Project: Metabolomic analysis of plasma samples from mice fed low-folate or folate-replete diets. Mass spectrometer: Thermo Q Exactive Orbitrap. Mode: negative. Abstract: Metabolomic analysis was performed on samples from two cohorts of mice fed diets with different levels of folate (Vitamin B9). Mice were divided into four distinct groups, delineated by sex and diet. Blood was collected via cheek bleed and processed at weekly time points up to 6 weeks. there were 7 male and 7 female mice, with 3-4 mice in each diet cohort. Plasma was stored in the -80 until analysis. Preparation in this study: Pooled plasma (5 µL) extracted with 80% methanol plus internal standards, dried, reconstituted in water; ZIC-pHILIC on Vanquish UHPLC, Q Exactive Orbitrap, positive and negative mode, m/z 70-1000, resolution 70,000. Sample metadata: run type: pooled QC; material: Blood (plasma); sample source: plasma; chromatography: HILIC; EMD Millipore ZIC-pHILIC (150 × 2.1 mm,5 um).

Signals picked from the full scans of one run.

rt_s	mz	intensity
1039	393.864	1.5e4
1040	254.920	8.4e4
1040	392.836	1.7e4
1040	300.905	1.7e4
1040	74.025	1.6e4
1042	344.854	2.4e4
1042	172.952	2.4e4
1042	247.931	1.5e4
1043	172.951	2.4e4
1043	393.958	1.6e4
1043	126.905	1.6e4
1044	362.867	2.0e4
1045	454.839	1.5e4
1048	227.130	1.5e4
1049	354.880	4.9e4
1049	220.888	1.6e4
1050	125.900	4.1e4
1050	176.942	2.2e4
1050	284.268	1.6e4
1052	260.929	3.1e4
1052	137.098	1.6e4
1054	276.902	1.8e4
1054	71.014	1.6e4
1055	392.835	1.7e4
1056	248.928	1.8e4
1057	327.986	1.9e4
1058	262.908	9.7e4
1058	376.862	5.6e4
1058	294.912	2.7e4
1058	460.848	2.5e4
1060	125.900	4.8e4
1060	178.935	4.5e4
1060	262.920	1.8e4
1060	135.030	1.5e4
1061	246.930	9.7e4
1061	326.853	1.7e4
1062	520.812	3.0e4
1062	134.865	1.5e4
1063	426.861	2.4e4
1063	476.820	2.3e4
